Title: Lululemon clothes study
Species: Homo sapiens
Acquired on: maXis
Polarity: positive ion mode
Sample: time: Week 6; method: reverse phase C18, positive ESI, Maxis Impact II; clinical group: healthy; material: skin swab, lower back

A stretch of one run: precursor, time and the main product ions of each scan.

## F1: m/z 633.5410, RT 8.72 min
97.0703 = 28;
115.1150 = 26;
117.0870 = 23;
158.9671 = 27;
173.1502 = 35;
423.3060 = 32;
496.8466 = 34;
507.3465 = 28;
528.3734 = 24;
585.4029 = 23;
612.4159 = 25;
612.9088 = 28;
631.5168 = 38;
633.5455 = 100

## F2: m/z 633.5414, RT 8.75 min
87.0442 = 13;
117.0822 = 15;
175.1363 = 16;
197.1063 = 13;
316.2144 = 13;
331.2628 = 15;
342.7640 = 13;
368.7794 = 12;
380.2213 = 13;
408.2578 = 15;
496.8188 = 13;
525.3635 = 20;
582.8785 = 13;
633.5408 = 100

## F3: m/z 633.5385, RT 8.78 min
87.0445 = 18;
103.0759 = 17;
139.0537 = 16;
158.9719 = 14;
173.1579 = 19;
273.1687 = 17;
307.1133 = 14;
325.2204 = 28;
380.2534 = 17;
400.7670 = 24;
409.7673 = 18;
434.7270 = 15;
631.3759 = 16;
633.5406 = 100

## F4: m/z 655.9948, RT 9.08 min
101.0971 = 34;
115.1108 = 49;
117.0905 = 33;
159.1355 = 41;
173.1536 = 100;
174.1549 = 42;
175.1311 = 69;
231.1939 = 69;
233.1750 = 51;
272.1996 = 28;
311.2307 = 21;
423.3266 = 22;
465.3335 = 38;
485.3382 = 32

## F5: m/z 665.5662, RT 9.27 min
249.2383 = 14;
283.2628 = 14;
284.8101 = 14;
360.8079 = 14;
369.0021 = 16;
403.0984 = 19;
405.3245 = 14;
425.4056 = 16;
503.9913 = 15;
533.3279 = 16;
540.0174 = 14;
638.7528 = 15;
651.0572 = 14;
665.5679 = 100

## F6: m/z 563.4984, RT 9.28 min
107.9649 = 14;
184.1284 = 13;
226.9521 = 16;
227.9600 = 17;
230.0545 = 12;
251.1318 = 14;
289.1457 = 13;
436.3316 = 16;
560.5139 = 19;
560.9971 = 18;
561.3464 = 12;
561.4453 = 13;
561.4951 = 14;
563.5026 = 100

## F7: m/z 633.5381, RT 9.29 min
157.1219 = 20;
158.9645 = 19;
190.8746 = 18;
295.0850 = 17;
327.2890 = 17;
421.0185 = 17;
438.2931 = 22;
448.3058 = 21;
496.8109 = 18;
534.8705 = 21;
563.4952 = 19;
621.4379 = 17;
631.3948 = 35;
633.5435 = 100

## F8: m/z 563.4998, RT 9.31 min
82.9469 = 8;
115.1128 = 8;
234.1015 = 7;
283.2631 = 6;
310.3115 = 8;
337.0923 = 7;
352.8146 = 9;
367.9091 = 8;
515.3257 = 6;
560.5041 = 7;
561.3318 = 7;
561.3998 = 9;
561.4922 = 12;
563.4998 = 100

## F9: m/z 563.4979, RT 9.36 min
115.0743 = 8;
253.1364 = 6;
270.2275 = 6;
275.9074 = 5;
284.8103 = 5;
309.2739 = 6;
310.3073 = 6;
398.7443 = 5;
560.5156 = 5;
561.2479 = 8;
561.3334 = 7;
561.3738 = 6;
561.4920 = 5;
563.5010 = 100

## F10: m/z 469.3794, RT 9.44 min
176.9200 = 12;
199.0854 = 26;
222.1132 = 17;
254.9325 = 16;
282.2881 = 15;
283.1721 = 22;
337.1538 = 16;
435.2206 = 18;
452.4677 = 11;
466.3828 = 16;
467.3079 = 13;
467.3725 = 17;
467.5490 = 23;
469.3792 = 100

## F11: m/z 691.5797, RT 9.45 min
101.0970 = 17;
117.0905 = 16;
173.1569 = 15;
203.1698 = 19;
233.1752 = 21;
291.2185 = 21;
308.2524 = 18;
310.2837 = 22;
402.9511 = 15;
452.7993 = 15;
590.4053 = 20;
643.1049 = 19;
685.0119 = 19;
691.5858 = 100

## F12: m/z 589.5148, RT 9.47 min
198.8638 = 13;
254.8248 = 10;
267.2111 = 10;
282.9849 = 15;
296.8766 = 10;
310.2868 = 10;
341.9910 = 10;
365.1258 = 14;
421.1938 = 13;
429.2756 = 10;
531.3708 = 12;
531.4351 = 11;
586.5164 = 11;
589.5141 = 100

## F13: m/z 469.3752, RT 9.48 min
80.9440 = 17;
169.9574 = 14;
236.9529 = 15;
287.1711 = 12;
288.1642 = 12;
302.8252 = 11;
302.9222 = 11;
305.1898 = 12;
315.1325 = 14;
449.2504 = 11;
467.3646 = 13;
467.5321 = 15;
469.3756 = 100

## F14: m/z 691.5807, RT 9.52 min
99.0856 = 7;
115.1126 = 8;
117.0929 = 12;
173.1511 = 11;
175.1286 = 7;
210.0621 = 7;
231.1923 = 12;
233.1775 = 9;
244.1584 = 9;
249.2088 = 9;
336.7663 = 7;
387.2594 = 8;
688.5746 = 7;
691.5845 = 100

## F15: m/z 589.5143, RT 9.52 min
138.1321 = 15;
184.8854 = 12;
266.2545 = 11;
289.2059 = 11;
316.1935 = 12;
327.2125 = 12;
359.2017 = 12;
409.2548 = 13;
506.3184 = 11;
518.1859 = 9;
587.5065 = 16;
587.5258 = 9;
587.5391 = 20;
589.5159 = 100

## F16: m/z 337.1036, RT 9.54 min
82.9502 = 20;
85.0988 = 18;
101.0597 = 15;
184.8906 = 12;
212.2031 = 13;
245.8382 = 11;
296.0460 = 17;
300.8107 = 7;
335.1839 = 11;
337.1025 = 100

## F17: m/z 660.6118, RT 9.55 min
177.1131 = 15;
283.2622 = 100;
284.0437 = 16;
284.2643 = 49;
289.2360 = 19;
297.2731 = 32;
322.8999 = 16;
365.2922 = 17;
436.9750 = 16;
464.2943 = 15;
543.3812 = 15;
658.4645 = 16;
658.9869 = 23;
660.6134 = 38

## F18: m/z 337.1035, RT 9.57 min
225.8889 = 3;
249.1148 = 15;
270.9733 = 9;
295.1588 = 14;
301.1938 = 8;
319.2846 = 18;
335.1775 = 11;
337.1027 = 100

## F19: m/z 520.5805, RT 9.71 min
106.9657 = 11;
190.9076 = 19;
196.8610 = 10;
208.9067 = 15;
289.0237 = 11;
296.3350 = 12;
319.0407 = 13;
350.9805 = 12;
351.0066 = 13;
351.1335 = 11;
353.9229 = 16;
431.2092 = 13;
518.5690 = 23;
520.5829 = 100

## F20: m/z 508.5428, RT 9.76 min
121.0637 = 57;
178.9980 = 71;
216.9092 = 69;
227.0261 = 89;
241.1099 = 80;
256.2691 = 66;
266.2813 = 63;
270.3164 = 51;
285.2950 = 100;
319.7885 = 83;
327.2496 = 57;
409.3972 = 83;
505.3302 = 69;
505.7959 = 51

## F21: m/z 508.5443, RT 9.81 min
216.9207 = 11;
216.9589 = 12;
225.0737 = 11;
254.2500 = 13;
256.2608 = 14;
257.2596 = 12;
284.3033 = 21;
326.3493 = 14;
353.1628 = 13;
410.4290 = 12;
465.3824 = 14;
490.9424 = 11;
506.3449 = 13;
508.5494 = 100

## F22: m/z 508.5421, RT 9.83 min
215.2286 = 18;
216.9265 = 32;
256.2743 = 18;
258.1130 = 19;
270.3192 = 20;
284.3278 = 18;
285.3315 = 18;
298.3058 = 17;
298.3402 = 18;
343.0083 = 17;
369.9977 = 18;
475.2896 = 15;
487.0139 = 18;
508.5476 = 100

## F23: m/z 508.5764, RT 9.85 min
142.9377 = 72;
207.0282 = 69;
242.2889 = 87;
257.2816 = 91;
258.9325 = 84;
270.3059 = 56;
284.2887 = 56;
284.3297 = 59;
287.8058 = 78;
293.9260 = 50;
298.3400 = 50;
305.0992 = 62;
340.9604 = 72;
363.8177 = 100

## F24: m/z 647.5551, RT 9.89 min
100.0892 = 7;
117.0912 = 9;
226.9502 = 8;
408.7592 = 10;
410.2745 = 7;
413.2608 = 10;
421.9372 = 7;
496.3213 = 7;
501.0887 = 7;
524.8334 = 7;
582.8644 = 7;
584.4088 = 7;
645.5587 = 11;
647.5563 = 100

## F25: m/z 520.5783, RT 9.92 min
148.9333 = 17;
153.0468 = 17;
216.9239 = 23;
270.3219 = 17;
284.9139 = 5;
297.3325 = 18;
298.3636 = 13;
319.1892 = 18;
367.2057 = 20;
452.9165 = 17;
476.9832 = 13;
518.3261 = 15;
518.5573 = 13;
520.5763 = 100

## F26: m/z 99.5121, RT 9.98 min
90.5251 = 15;
91.5055 = 27;
98.0083 = 33;
99.5129 = 100

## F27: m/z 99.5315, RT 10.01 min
79.0153 = 32;
88.0002 = 42;
88.0232 = 100;
88.9969 = 42;
89.0251 = 43;
90.0067 = 38;
91.0261 = 44;
97.0107 = 42;
97.0267 = 51;
98.0281 = 38
